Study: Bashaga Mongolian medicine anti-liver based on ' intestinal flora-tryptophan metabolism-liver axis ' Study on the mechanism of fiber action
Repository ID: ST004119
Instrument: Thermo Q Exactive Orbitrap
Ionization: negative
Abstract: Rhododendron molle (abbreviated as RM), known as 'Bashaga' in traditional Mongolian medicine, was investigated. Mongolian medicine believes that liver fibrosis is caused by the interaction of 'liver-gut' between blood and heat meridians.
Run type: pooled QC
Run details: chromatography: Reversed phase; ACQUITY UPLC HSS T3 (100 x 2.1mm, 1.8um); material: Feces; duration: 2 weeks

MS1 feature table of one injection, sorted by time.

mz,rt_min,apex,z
541.317,6.12,4.1e4,-
333.207,6.12,3.9e4,-
479.301,6.12,3.7e4,-
667.476,6.12,3.2e4,-
409.258,6.12,2.8e4,-
407.189,6.12,2.7e4,-
567.299,6.12,2.6e4,-
485.327,6.15,3.1e5,1
387.254,6.15,2.5e5,-
433.259,6.15,1.9e5,-
562.315,6.15,1.6e5,-
475.343,6.15,9.3e4,1
339.254,6.15,4.3e4,-
531.332,6.15,3.7e4,-
241.886,6.15,3.2e4,-
197.910,6.15,3.2e4,-
699.412,6.15,2.8e4,-
103.919,6.19,2.7e5,-
445.296,6.19,1.1e5,1
209.948,6.19,1.1e5,-
533.184,6.19,8.4e4,-
249.849,6.19,5.6e4,-
405.231,6.19,5.2e4,-
188.912,6.19,3.5e4,-
257.212,6.19,3.1e4,-
197.800,6.19,2.2e4,-
443.302,6.19,2.1e4,-
115.919,6.22,4.3e5,-
388.307,6.22,2.0e5,1
459.312,6.22,1.7e5,1
509.288,6.22,1.7e5,1
331.191,6.22,1.1e5,-
295.155,6.22,1.0e5,-
377.210,6.22,9.4e4,-
259.816,6.22,7.4e4,-
640.451,6.22,6.0e4,-
215.868,6.22,5.0e4,-
127.869,6.22,4.6e4,-
417.265,6.22,4.3e4,-
467.301,6.22,3.5e4,-
229.916,6.22,3.5e4,-
209.833,6.22,3.4e4,-
401.087,6.22,3.4e4,-
232.858,6.22,3.1e4,-
472.834,6.22,3.1e4,-
451.306,6.22,3.1e4,-
375.220,6.22,2.6e4,-
159.859,6.22,2.5e4,-
513.343,6.22,2.4e4,-
217.865,6.22,2.4e4,-
621.400,6.26,2.2e5,-
447.312,6.26,1.6e5,1
408.252,6.26,1.2e5,-
413.163,6.26,1.2e5,-
503.338,6.26,7.9e4,-
215.165,6.26,7.9e4,-
112.998,6.26,6.8e4,-
455.317,6.30,3.4e5,-
163.928,6.30,3.0e5,-
262.858,6.30,2.1e5,-
188.932,6.30,1.8e5,-
334.863,6.30,1.6e5,-
424.783,6.30,1.2e5,-
287.223,6.30,1.1e5,-
147.938,6.30,1.0e5,-
320.886,6.30,1.0e5,-
618.174,6.30,1.0e5,-
468.237,6.30,9.7e4,-
196.926,6.30,7.8e4,-
489.195,6.30,5.6e4,-
100.952,6.30,5.4e4,-
191.928,6.30,5.4e4,-
299.824,6.30,4.9e4,-
457.258,6.30,4.8e4,-
476.776,6.30,4.6e4,-
281.132,6.30,4.4e4,-
205.923,6.30,3.9e4,-
279.848,6.30,3.8e4,-
637.431,6.30,3.5e4,-
455.247,6.33,2.0e5,-
309.207,6.33,1.4e5,-
484.303,6.33,1.1e5,-
467.247,6.33,7.0e4,-
620.169,6.33,6.4e4,-
620.251,6.33,4.8e4,-
513.288,6.33,4.0e4,-
157.862,6.33,3.3e4,-
145.923,6.33,2.7e4,-
436.279,6.33,2.6e4,-
525.320,6.37,2.1e5,1
603.262,6.37,1.8e5,1
301.238,6.37,9.8e4,-
477.358,6.37,8.3e4,-
537.325,6.37,7.3e4,-
191.107,6.37,6.3e4,-
389.200,6.37,5.8e4,-
307.192,6.37,4.9e4,-
403.249,6.37,4.7e4,-
149.023,6.37,3.4e4,-
327.857,6.37,3.2e4,-
